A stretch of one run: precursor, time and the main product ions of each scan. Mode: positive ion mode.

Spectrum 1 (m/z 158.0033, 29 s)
#mz|height
125.0024|100
97.0076|43
106.9919|41
78.9972|8
148.0184|2
158.0029|2
130.0078|1

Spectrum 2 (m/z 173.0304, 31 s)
#mz|height
150.0144|100
122.0194|64
132.0037|19
99.0034|12
97.0077|3
149.9407|2
173.0301|2
104.0087|1

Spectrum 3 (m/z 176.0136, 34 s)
#mz|height
125.0023|100
106.9918|63
97.0075|32
158.0027|29
78.9971|8
176.0132|6
148.0182|4
130.0076|3
120.0235|1

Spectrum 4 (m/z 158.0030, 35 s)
#mz|height
125.0025|100
106.9919|75
97.0076|43
78.9972|20
158.0029|2

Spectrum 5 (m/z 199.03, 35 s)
#mz|height
125.0025|100
158.0030|43
106.9920|40
176.0135|27
97.0077|19
78.9972|4
148.0186|2
130.0078|1

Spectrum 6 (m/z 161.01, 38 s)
#mz|height
137.9898|100
120.0237|44
97.0077|20
138.0341|9
102.0131|4
78.9973|4
119.9792|2

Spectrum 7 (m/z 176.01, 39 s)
#mz|height
125.0026|100
106.9920|37
97.0077|27
158.0031|23
176.0136|16
148.0186|5
78.9972|4
130.0080|2
166.0291|2
120.0238|1

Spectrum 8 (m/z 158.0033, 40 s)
#mz|height
125.0024|100
97.0076|47
106.9919|46
78.9972|9
148.0184|2
158.0029|2
130.0078|2
120.0236|1

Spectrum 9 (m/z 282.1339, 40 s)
#mz|height
282.1336|100
236.1284|30
178.0865|15
224.0921|14
194.1177|12
151.0755|9
149.0963|9
212.9325|7
240.1232|6
191.1068|6

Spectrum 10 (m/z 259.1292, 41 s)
#mz|height
259.1280|100
212.9325|48
244.1055|26
240.9274|13
184.0845|12
230.9429|9
213.0872|8
247.9588|7
256.9645|6
194.9660|6

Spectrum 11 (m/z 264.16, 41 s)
#mz|height
264.1596|100
222.9615|82
240.9717|19
178.9714|13
196.0970|7
247.9588|5
256.9638|4
235.9931|4
194.9665|4
246.1126|3

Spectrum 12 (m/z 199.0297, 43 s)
#mz|height
125.0025|100
158.0030|44
106.9920|41
176.0135|28
97.0077|19
78.9972|4
148.0186|2
130.0078|1
184.9686|1

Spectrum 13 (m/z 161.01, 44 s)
#mz|height
138.0342|100
137.9899|72
120.0237|37
97.0077|17
78.9972|4
102.0131|3
119.9793|1

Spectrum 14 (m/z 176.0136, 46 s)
#mz|height
125.0024|100
106.9919|42
97.0076|27
158.0029|23
176.0133|13
78.9971|5
148.0184|4
130.0077|2
166.0290|2
120.0236|1

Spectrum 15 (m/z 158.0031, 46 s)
#mz|height
125.0024|100
106.9918|62
97.0076|44
78.9972|16
158.0028|2
148.0185|1

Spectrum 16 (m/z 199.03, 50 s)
#mz|height
125.0026|100
158.0031|45
106.9920|38
176.0136|30
97.0077|18
184.9694|9
168.9748|4
174.9852|4
78.9972|3
148.0185|2

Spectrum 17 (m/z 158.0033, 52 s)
#mz|height
125.0023|100
106.9918|65
97.0075|46
78.9971|16
158.0028|3
148.0183|1
130.0076|1

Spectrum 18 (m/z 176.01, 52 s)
#mz|height
125.0024|100
106.9918|44
97.0075|27
158.0028|25
176.0132|13
78.9971|5
148.0183|4
130.0076|2
166.0289|1
120.0235|1

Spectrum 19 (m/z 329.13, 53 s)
#mz|height
329.1344|100
284.9557|81
300.9504|34
310.9345|30
283.1289|11
283.0927|8
266.9453|7
282.9401|7
314.1104|6
197.0924|6

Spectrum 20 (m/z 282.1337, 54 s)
#mz|height
282.1340|100
236.1285|28
178.0864|13
224.0922|12
194.1178|10
151.0756|8
149.0964|7
235.9928|6
240.1232|6
222.9613|5

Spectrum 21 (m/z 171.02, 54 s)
#mz|height
148.0186|100
97.0077|81
130.0081|57
120.0237|47
147.0234|22
171.0232|10
78.9973|10
161.0391|5
102.0130|4
144.9661|3

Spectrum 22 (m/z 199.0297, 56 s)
#mz|height
125.0025|100
158.0030|44
106.9920|41
176.0135|29
97.0077|19
78.9972|4
148.0186|2
130.0079|1

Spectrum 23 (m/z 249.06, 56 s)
#mz|height
171.0235|100
189.0340|76
147.0234|26
217.0292|20
177.0340|19
163.0184|15
175.0183|14
161.0391|10
161.0027|10
235.0394|9

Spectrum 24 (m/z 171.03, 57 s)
#mz|height
148.0186|100
97.0077|78
130.0081|56
120.0237|44
78.9973|9
147.0234|7
133.0077|6
102.0130|3
135.0234|2
161.0392|2

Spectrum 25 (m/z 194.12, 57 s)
#mz|height
194.1170|100
135.0441|48
86.0966|12
175.1192|10
107.0492|4
166.0289|2
158.0927|2
176.0138|2
176.1068|2
170.9734|2

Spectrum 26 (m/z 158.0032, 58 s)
#mz|height
125.0023|100
106.9918|61
97.0075|45
78.9971|15
158.0028|2
148.0184|1
130.0076|1

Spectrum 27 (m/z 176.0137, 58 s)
#mz|height
125.0024|100
106.9919|42
97.0076|27
158.0029|24
176.0133|14
78.9971|5
148.0184|5
130.0077|2
166.0289|1
120.0235|1

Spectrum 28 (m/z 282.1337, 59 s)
#mz|height
282.1339|100
236.1284|27
178.0865|14
224.0921|12
194.1178|9
151.0756|8
149.0963|7
222.9616|6
235.9929|6
191.1069|5

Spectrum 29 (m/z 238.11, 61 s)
#mz|height
178.0865|100
238.1077|70
147.0637|18
214.9727|11
196.9613|9
146.0601|5
160.0758|3
220.1338|2
132.0808|2
220.1012|2

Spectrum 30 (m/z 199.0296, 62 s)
#mz|height
125.0026|100
158.0030|44
106.9920|40
176.0135|29
97.0077|18
78.9972|4
148.0186|2
130.0079|1

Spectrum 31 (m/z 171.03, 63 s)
#mz|height
148.0186|100
97.0077|77
130.0081|58
120.0237|45
78.9973|10
102.0131|3
140.1070|2

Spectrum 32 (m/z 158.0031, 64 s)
#mz|height
125.0023|100
106.9918|60
97.0075|45
78.9971|15
158.0027|3
148.0183|1
130.0076|1

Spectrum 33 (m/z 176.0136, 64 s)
#mz|height
125.0024|100
106.9919|42
97.0076|27
158.0029|24
176.0134|14
78.9971|5
148.0184|4
130.0078|2
166.0290|1
120.0236|1

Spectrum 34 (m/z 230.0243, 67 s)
#mz|height
207.0083|100
139.0183|33
121.0078|17
111.0234|12
179.0133|9
188.9974|6
230.0238|3
163.0183|3
97.0078|3
164.9976|3

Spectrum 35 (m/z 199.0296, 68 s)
#mz|height
125.0026|100
158.0031|43
106.9920|40
176.0135|29
97.0077|18
78.9972|4
148.0186|2
130.0079|1
175.9843|1

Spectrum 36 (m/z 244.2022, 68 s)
#mz|height
244.2023|100
114.0915|63
227.1759|57
131.1181|31
100.1122|22
209.1651|8
96.0809|5
125.0028|3
86.0966|2
226.1929|2

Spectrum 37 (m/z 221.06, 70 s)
#mz|height
152.9977|100
125.0027|93
134.9870|41
106.9921|38
174.9853|35
97.0078|22
198.0011|14
203.9718|7
221.0598|5
175.0873|5

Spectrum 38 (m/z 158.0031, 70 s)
#mz|height
125.0024|100
106.9919|58
97.0076|45
78.9972|13
158.0028|2
148.0184|1
130.0077|1

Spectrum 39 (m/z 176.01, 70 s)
#mz|height
125.0025|100
106.9919|42
97.0076|27
158.0029|24
176.0134|14
78.9972|6
148.0185|5
130.0078|2
166.0291|1
120.0236|1

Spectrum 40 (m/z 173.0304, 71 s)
#mz|height
150.0144|100
122.0194|63
132.0037|19
99.0033|11
149.9406|8
97.0077|3
90.9033|3
131.9298|2
104.0086|1
173.0293|1

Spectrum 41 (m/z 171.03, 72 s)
#mz|height
148.0186|100
97.0077|77
130.0081|56
120.0237|44
78.9973|9
102.0130|3
89.0712|1
110.0714|1

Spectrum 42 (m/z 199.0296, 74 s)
#mz|height
125.0026|100
158.0031|44
106.9920|41
176.0136|28
97.0077|18
78.9972|3
148.0187|2
130.0079|1
175.9848|1
188.9733|1

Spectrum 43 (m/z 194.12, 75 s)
#mz|height
194.1177|100
151.0756|16
135.0442|13
165.0913|10
166.0293|4
176.1071|3
171.0260|3
176.0137|3
170.9733|2
148.0189|2

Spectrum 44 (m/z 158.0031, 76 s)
#mz|height
125.0024|100
106.9918|56
97.0075|44
78.9971|12
158.0028|2
148.0184|1
130.0077|1

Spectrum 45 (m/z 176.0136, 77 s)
#mz|height
125.0025|100
106.9919|41
97.0076|27
158.0029|24
176.0134|14
78.9972|5
148.0185|4
130.0078|2
166.0290|1
120.0236|1

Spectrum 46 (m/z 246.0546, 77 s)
#mz|height
246.0546|100
200.0491|57
138.1027|29
205.0291|21
95.0605|19
111.0554|13
223.0394|11
161.0391|7
152.0822|6
222.9332|6

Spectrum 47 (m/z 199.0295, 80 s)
#mz|height
125.0026|100
158.0031|45
106.9920|40
176.0135|30
97.0077|20
78.9972|4
148.0186|2
175.9848|2
188.9733|2
130.0079|1

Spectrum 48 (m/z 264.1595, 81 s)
#mz|height
264.1596|100
222.9614|86
240.9718|20
178.9714|12
235.9929|7
256.9637|6
247.9587|6
254.0035|4
144.0657|3
196.0972|3

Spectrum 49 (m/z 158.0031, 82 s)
#mz|height
125.0024|100
106.9918|56
97.0075|45
78.9971|12
158.0028|2
148.0184|1
130.0077|1

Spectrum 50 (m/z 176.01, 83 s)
#mz|height
125.0025|100
106.9919|40
97.0076|25
158.0029|23
176.0134|14
78.9972|4
148.0185|4
130.0078|2
166.0290|2
120.0236|1

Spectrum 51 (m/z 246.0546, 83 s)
#mz|height
246.0545|100
200.0490|58
138.1027|28
95.0604|17
111.0553|12
152.0819|6
222.9320|6
97.0762|5
109.0763|4
218.0594|4

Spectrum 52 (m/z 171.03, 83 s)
#mz|height
148.0186|100
97.0077|77
130.0081|56
120.0237|43
78.9973|9
102.0131|3
89.0711|1
111.0444|1

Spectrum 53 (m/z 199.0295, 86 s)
#mz|height
125.0026|100
158.0031|44
106.9920|40
176.0136|30
97.0077|18
78.9972|4
148.0186|2
175.9846|2
188.9735|2
130.0080|1

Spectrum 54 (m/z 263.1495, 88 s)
#mz|height
201.1236|100
186.1002|36
228.0871|8
251.1394|7
248.1522|5
217.0287|5
163.0184|4
189.0340|4
235.1452|4
245.0915|3

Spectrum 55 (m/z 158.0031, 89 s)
#mz|height
125.0024|100
106.9919|56
97.0076|46
78.9971|13
158.0028|2
148.0184|1
130.0077|1

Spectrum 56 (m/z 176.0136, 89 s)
#mz|height
125.0025|100
106.9919|40
97.0076|26
158.0029|24
176.0134|15
78.9972|5
148.0185|4
130.0078|2
166.0290|1
120.0236|1

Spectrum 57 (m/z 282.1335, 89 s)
#mz|height
282.1340|100
236.1283|26
178.0866|15
224.0921|12
194.1175|9
149.0963|9
151.0755|9
120.0809|8
191.1067|6
240.1234|5

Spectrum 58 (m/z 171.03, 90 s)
#mz|height
148.0186|100
97.0077|75
130.0081|55
120.0237|44
78.9973|8
102.0131|3
89.0710|1

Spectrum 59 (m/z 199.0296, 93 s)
#mz|height
125.0026|100
158.0031|44
106.9920|39
176.0136|30
97.0077|18
78.9972|3
148.0185|2
188.9733|2
175.9846|2
130.0079|1

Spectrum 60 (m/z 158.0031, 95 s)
#mz|height
125.0024|100
106.9918|54
97.0075|44
78.9971|12
158.0028|2
148.0184|1
130.0077|1

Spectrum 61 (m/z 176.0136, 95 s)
#mz|height
125.0025|100
106.9919|40
97.0076|26
158.0029|24
176.0134|15
78.9972|5
148.0185|4
130.0078|2
166.0291|1
120.0236|1

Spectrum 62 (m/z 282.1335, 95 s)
#mz|height
282.1338|100
236.1285|29
178.0865|15
224.0922|14
194.1178|11
151.0756|10
149.0964|8
240.1235|7
191.1067|6
160.0760|4

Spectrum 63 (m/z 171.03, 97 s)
#mz|height
148.0186|100
97.0077|74
130.0080|55
120.0237|44
78.9972|8
102.0130|3
89.0711|2

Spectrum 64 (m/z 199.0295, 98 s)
#mz|height
125.0026|100
158.0031|45
106.9920|41
176.0136|30
97.0077|19
78.9972|3
148.0187|2
188.9731|2
175.9847|2
130.0078|1

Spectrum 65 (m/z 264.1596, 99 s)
#mz|height
264.1596|100
222.9614|81
240.9719|19
196.0971|13
178.9714|12
235.9929|7
254.0034|4
256.9637|4
247.9581|4
246.1106|3

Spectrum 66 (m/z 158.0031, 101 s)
#mz|height
125.0023|100
106.9918|52
97.0075|44
78.9971|11
158.0027|2
148.0183|1
130.0076|1

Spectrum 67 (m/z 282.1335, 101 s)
#mz|height
282.1335|100
236.1284|30
178.0864|15
224.0921|13
194.1177|10
151.0755|8
149.0963|8
240.1233|6
191.1068|5
160.0758|4

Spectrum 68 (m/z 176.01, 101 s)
#mz|height
125.0025|100
106.9919|40
97.0076|26
158.0029|24
176.0134|15
78.9972|5
148.0185|4
130.0078|2
166.0290|1
120.0236|1

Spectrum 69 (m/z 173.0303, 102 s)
#mz|height
150.0144|100
122.0194|62
132.0037|20
99.0033|11
149.9406|3
97.0078|3
173.0288|2
104.0086|1
90.9033|1

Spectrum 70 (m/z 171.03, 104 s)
#mz|height
148.0186|100
97.0077|75
130.0081|55
120.0237|42
78.9973|9
102.0130|3
89.0711|2
88.9527|1
126.0914|1
111.0441|1

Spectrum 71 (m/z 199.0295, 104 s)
#mz|height
125.0026|100
158.0031|43
106.9920|39
176.0136|28
97.0077|19
78.9973|3
148.0186|2
188.9732|2
175.9847|2
130.0080|1

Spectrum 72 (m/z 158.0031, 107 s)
#mz|height
125.0023|100
106.9918|52
97.0075|43
78.9971|11
158.0028|2
148.0184|1
130.0076|1

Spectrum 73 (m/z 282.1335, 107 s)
#mz|height
282.1335|100
236.1283|30
178.0865|15
224.0921|13
194.1178|11
151.0756|9
149.0963|9
240.1232|6
191.1068|6
160.0759|4

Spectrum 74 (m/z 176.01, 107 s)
#mz|height
125.0025|100
106.9919|40
97.0076|26
158.0029|23
176.0134|15
78.9972|4
148.0185|4
130.0078|2
166.0290|1
120.0236|1

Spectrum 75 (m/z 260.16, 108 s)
#mz|height
242.1503|100
197.1286|51
86.0966|48
132.1020|42
243.1342|41
83.0606|38
84.0446|34
196.1446|17
101.0711|9
143.1181|9

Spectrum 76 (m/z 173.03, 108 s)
#mz|height
150.0143|100
122.0193|63
132.0036|20
99.0033|10
149.9405|3
97.0077|3
173.0295|2
104.0084|1
90.9033|1
145.0353|1

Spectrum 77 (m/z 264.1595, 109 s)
#mz|height
264.1596|100
222.9614|66
240.9718|17
196.0971|12
178.9713|10
235.9927|6
246.1112|4
254.0029|3
194.9665|3
181.1461|2

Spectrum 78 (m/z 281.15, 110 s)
#mz|height
281.1503|100
263.1393|21
245.1288|20
136.0758|14
263.1034|8
123.0793|7
182.0816|6
235.1100|3
165.0550|3
122.0715|3

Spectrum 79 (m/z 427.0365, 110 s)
#mz|height
427.0369|100
269.1133|56
271.1289|26
299.1229|8
285.1083|5
223.0732|4
409.0776|4
223.1078|4
197.0560|3
212.0561|3

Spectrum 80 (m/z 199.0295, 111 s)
#mz|height
125.0026|100
158.0031|44
106.9920|41
176.0136|29
97.0077|18
78.9972|3
148.0187|2
188.9734|2
175.9845|2
130.0079|1

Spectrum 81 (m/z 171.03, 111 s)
#mz|height
148.0186|100
97.0077|74
130.0081|55
120.0237|43
78.9973|8
102.0131|3
129.1023|3
89.0712|2

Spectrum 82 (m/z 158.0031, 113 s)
#mz|height
125.0023|100
106.9918|53
97.0075|46
78.9971|11
158.0027|2
148.0183|2
130.0076|1

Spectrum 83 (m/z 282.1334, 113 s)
#mz|height
282.1333|100
236.1283|31
178.0863|16
224.0920|14
194.1176|11
151.0755|9
149.0962|8
240.1231|7
191.1067|6
160.0758|4

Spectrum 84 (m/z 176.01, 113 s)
#mz|height
125.0025|100
106.9919|39
97.0076|25
158.0029|24
176.0134|15
78.9972|5
148.0185|4
130.0078|2
166.0291|1
120.0236|1

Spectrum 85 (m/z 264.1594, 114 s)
#mz|height
264.1595|100
222.9614|38
196.0971|13
240.9716|9
178.9713|6
246.1118|4
181.1460|3
235.9931|3
180.1385|2
254.0032|2

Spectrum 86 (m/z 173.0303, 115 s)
#mz|height
150.0143|100
122.0193|63
132.0036|19
99.0033|11
149.9405|3
97.0077|3
173.0296|2
104.0085|1
127.0867|1
145.0354|1

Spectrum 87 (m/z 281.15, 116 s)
#mz|height
281.1499|100
245.1288|22
136.0758|22
263.1392|21
123.0792|13
182.0816|9
263.1034|7
122.0714|5
165.0553|3
235.1092|3

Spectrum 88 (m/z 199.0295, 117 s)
#mz|height
125.0026|100
158.0031|43
106.9920|39
176.0135|28
97.0077|18
78.9972|3
148.0185|2
188.9732|1
130.0079|1
175.9844|1

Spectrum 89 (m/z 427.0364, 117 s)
#mz|height
427.0367|100
269.1132|55
271.1287|25
299.1236|7
197.0558|4
285.1081|4
212.0553|4
223.1080|3
239.1034|3
244.0812|3

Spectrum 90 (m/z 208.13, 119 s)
#mz|height
184.9693|100
208.1333|63
174.9851|26
131.0492|17
103.0543|7
149.0598|6
107.0492|5
166.9712|2
202.9794|2
84.9598|2

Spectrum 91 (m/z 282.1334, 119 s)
#mz|height
282.1332|100
236.1282|30
178.0863|15
224.0919|15
194.1176|11
149.0962|10
151.0754|9
191.1066|7
240.1231|6
160.0758|4

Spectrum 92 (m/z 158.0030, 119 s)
#mz|height
125.0023|100
106.9918|51
97.0075|45
78.9971|12
158.0028|2
148.0183|1
130.0076|1

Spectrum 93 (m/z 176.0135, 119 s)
#mz|height
125.0025|100
106.9919|39
97.0076|26
158.0030|23
176.0134|15
78.9972|5
148.0185|4
130.0079|2
166.0291|2
120.0236|1

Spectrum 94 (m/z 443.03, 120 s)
#mz|height
443.0313|100
287.1234|16
285.1079|15
228.0739|8
253.0820|7
315.1185|6
108.0442|6
226.0943|5
210.0764|5
239.1042|5

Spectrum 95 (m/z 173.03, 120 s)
#mz|height
150.0143|100
122.0193|63
132.0036|19
99.0033|11
97.0077|3
149.9406|2
173.0295|2
104.0085|2
127.0866|1
145.0353|1

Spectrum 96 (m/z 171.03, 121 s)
#mz|height
148.0186|100
97.0077|74
130.0080|55
120.0237|44
78.9972|9
129.1023|3
102.0131|2
89.0710|2
113.0713|1

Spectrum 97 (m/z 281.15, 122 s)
#mz|height
281.1490|100
136.0758|28
245.1288|23
263.1384|22
263.1020|4
235.1096|2
91.0541|2
264.0859|2
264.1232|2
119.0493|2

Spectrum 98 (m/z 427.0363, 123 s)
#mz|height
427.0366|100
269.1131|54
271.1287|26
299.1233|7
285.1081|4
212.0554|4
197.0556|4
244.0819|3
241.1186|3
239.1028|3

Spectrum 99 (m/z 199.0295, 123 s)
#mz|height
125.0026|100
158.0031|45
106.9920|40
176.0135|30
97.0077|19
78.9972|3
148.0187|2
188.9732|1
175.9845|1
167.0903|1

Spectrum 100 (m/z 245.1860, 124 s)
#mz|height
245.1862|100
100.1121|90
209.1651|22
227.1758|10
117.1387|7
83.0857|4
210.1491|4
114.0915|4
228.1595|4
186.1002|3

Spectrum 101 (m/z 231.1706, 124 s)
#mz|height
86.0966|100
114.0915|30
213.1600|10
231.1712|10
214.1441|9
131.1180|8
185.1288|5
118.0863|2
166.9712|2
203.0501|2

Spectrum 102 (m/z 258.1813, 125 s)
#mz|height
114.0915|100
241.1549|34
128.0708|14
224.1284|14
258.1803|12
96.0809|11
206.1178|8
131.1181|7
234.9521|6
100.0759|6

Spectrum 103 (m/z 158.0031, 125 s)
#mz|height
125.0024|100
106.9919|52
97.0076|47
78.9972|11
158.0028|2
148.0184|2
130.0077|1

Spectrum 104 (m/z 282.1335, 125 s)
#mz|height
282.1333|100
236.1283|29
178.0864|15
224.0920|14
194.1177|11
151.0755|9
149.0963|9
240.1231|6
191.1067|6
160.0759|3

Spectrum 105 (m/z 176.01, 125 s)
#mz|height
125.0025|100
106.9920|40
97.0077|26
158.0030|24
176.0135|15
78.9972|5
148.0186|4
130.0079|2
166.0291|2
120.0237|1

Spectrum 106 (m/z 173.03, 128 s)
#mz|height
150.0144|100
122.0193|64
132.0037|19
99.0033|10
97.0077|3
149.9406|2
173.0292|2
104.0086|2
145.0351|1

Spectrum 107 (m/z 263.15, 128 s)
#mz|height
201.1235|100
186.1002|33
245.1297|12
245.0928|10
228.0862|10
248.1522|6
251.1393|5
202.1263|5
235.1437|4
137.0706|4

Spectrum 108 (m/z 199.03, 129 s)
#mz|height
125.0026|100
158.0030|46
106.9920|40
176.0135|30
97.0077|18
78.9972|3
148.0186|2
130.0079|1
188.9732|1
175.9848|1

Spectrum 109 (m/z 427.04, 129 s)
#mz|height
427.0365|100
269.1132|53
271.1288|27
299.1236|7
285.1074|6
223.0726|4
197.0558|4
409.0702|4
212.0555|3
244.0815|3

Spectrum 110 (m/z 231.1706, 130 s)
#mz|height
114.0915|100
86.0966|46
213.1600|32
214.1440|28
131.1180|27
231.1711|19
196.1333|7
128.0706|4
101.0600|3
100.0760|3

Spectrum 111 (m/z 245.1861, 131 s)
#mz|height
245.1864|100
114.0915|85
228.1597|80
132.1020|21
227.1755|15
186.1000|14
86.0965|11
142.1226|11
100.1122|11
96.0809|9

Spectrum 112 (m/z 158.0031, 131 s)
#mz|height
125.0023|100
106.9918|49
97.0075|45
78.9971|10
158.0028|2
148.0184|2
130.0076|1

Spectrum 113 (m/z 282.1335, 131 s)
#mz|height
282.1337|100
236.1283|29
178.0865|15
224.0920|14
194.1178|11
149.0963|9
151.0755|9
191.1069|6
240.1232|6
160.0759|4

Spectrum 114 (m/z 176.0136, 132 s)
#mz|height
125.0025|100
106.9920|39
97.0077|26
158.0030|23
176.0135|15
78.9972|5
148.0185|4
130.0078|2
166.0291|2
120.0236|1

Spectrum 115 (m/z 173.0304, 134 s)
#mz|height
150.0144|100
122.0194|63
132.0037|20
99.0033|11
97.0077|3
173.0296|2
149.9407|2
104.0085|2
145.0352|1

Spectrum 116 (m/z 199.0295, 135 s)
#mz|height
125.0026|100
158.0031|44
106.9920|40
176.0135|30
97.0077|18
78.9972|3
148.0186|2
130.0080|1
114.0914|1
188.9732|1

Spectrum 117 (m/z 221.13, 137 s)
#mz|height
221.1287|100
203.1182|40
174.9852|26
175.1234|16
198.0011|10
146.0840|5
203.0833|5
175.0880|3
193.1338|2
156.9743|2

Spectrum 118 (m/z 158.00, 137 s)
#mz|height
125.0024|100
106.9918|50
97.0076|47
78.9971|11
158.0028|2
148.0184|2
130.0077|1

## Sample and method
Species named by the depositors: Pseudonitzschia
Mass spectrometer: Q-Exactive
Material: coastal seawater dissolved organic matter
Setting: coastal seawater site
Extract: unfiltered
Data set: Pseudonitzschia Metabolomes
